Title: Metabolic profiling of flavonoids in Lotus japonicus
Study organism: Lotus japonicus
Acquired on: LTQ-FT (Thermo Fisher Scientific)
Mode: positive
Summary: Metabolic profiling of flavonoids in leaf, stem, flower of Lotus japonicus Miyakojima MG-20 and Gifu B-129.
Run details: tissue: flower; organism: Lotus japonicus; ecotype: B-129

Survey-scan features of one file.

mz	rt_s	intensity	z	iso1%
423.019	692	4.7e4	1	14
402.090	692	3.6e4	1	16
381.134	693	1.2e5	1	17
438.982	694	5.9e4	-	-
639.005	694	4.4e4	1	19
450.973	694	3.0e4	1	15
1101.703	697	5.2e4	-	-
252.218	700	5.9e4	-	-
250.210	700	4.3e4	1	9
287.163	704	2.9e4	-	-
816.989	704	2.3e4	-	-
391.286	706	2.6e4	-	-
480.986	707	2.3e4	-	-
287.163	710	3.6e4	-	-
252.218	714	5.3e4	-	-
469.356	715	7.1e4	-	-
252.218	717	5.0e4	-	-
266.234	718	1.3e5	-	-
314.092	718	2.7e4	2	26
287.163	722	4.0e4	1	14
266.234	723	1.3e5	-	-
332.096	723	8.5e4	-	-
322.108	725	5.1e4	-	-
252.218	725	5.0e4	-	-
314.092	725	3.6e4	-	-
332.096	726	1.2e5	1	10
327.141	727	4.6e4	1	11
348.070	728	3.3e4	-	-
272.192	728	2.9e4	-	-
428.178	728	2.7e4	1	18
332.135	729	4.0e4	-	-
352.119	729	3.4e4	1	11
250.210	731	3.9e4	-	-
266.234	738	1.3e5	-	-
314.092	738	4.0e4	-	-
287.163	739	3.5e4	-	-
295.114	746	6.3e4	-	-
318.100	747	5.1e4	-	-
512.150	748	2.7e4	1	22
296.118	748	4.2e4	-	-
1123.686	749	6.3e4	-	-
333.062	751	5.6e4	1	17
339.079	752	3.5e4	-	-
349.034	754	7.6e4	-	-
486.133	754	5.0e4	-	-
361.024	754	3.4e4	-	-
357.029	755	8.8e4	1	10
480.107	755	2.9e4	-	-
317.089	755	2.3e4	-	-
266.234	756	7.6e4	-	-
306.582	757	2.4e4	-	-
307.085	758	3.7e4	-	-
271.189	759	1.3e5	-	-
294.265	760	1.4e5	-	-
266.234	760	9.0e4	-	-
1124.690	760	4.5e4	-	-
279.156	761	6.2e4	-	-
252.218	763	2.7e4	-	-
366.189	763	2.4e4	-	-
280.160	766	9.7e4	-	-
466.127	767	5.1e4	-	-
523.094	768	1.0e5	-	-
643.210	768	6.9e4	1	27
382.235	768	3.7e4	-	-
340.173	768	3.2e4	-	-
756.339	769	4.7e4	1	46
319.101	769	3.8e4	-	-
525.091	770	1.0e5	1	21
504.083	770	9.9e4	1	15
496.089	770	8.2e4	-	-
312.142	770	2.6e4	-	-
508.079	771	4.1e4	-	-
360.178	772	8.5e4	-	-
426.210	772	3.8e4	-	-
480.107	772	3.4e4	-	-
338.255	772	3.0e4	-	-
317.093	774	1.1e5	-	-
495.081	774	5.4e4	-	-
271.189	775	9.8e4	-	-
368.147	777	1.4e5	1	17
627.179	777	1.3e5	1	21
343.101	777	2.7e4	-	-
294.265	779	1.5e5	1	15
271.189	779	1.3e5	-	-
338.255	779	1.2e5	-	-
266.234	779	8.7e4	1	14
252.218	779	3.0e4	-	-
250.210	779	2.9e4	-	-
380.296	781	3.1e4	-	-
482.110	781	2.5e4	-	-
426.199	783	2.3e4	-	-
394.184	784	6.3e4	1	14
382.209	784	4.9e4	-	-
516.232	784	2.7e4	1	20
329.281	786	3.3e4	-	-
522.382	786	3.1e4	-	-
476.219	786	3.0e4	-	-
294.229	786	2.9e4	-	-
480.986	786	2.4e4	-	-
321.167	787	2.7e4	-	-
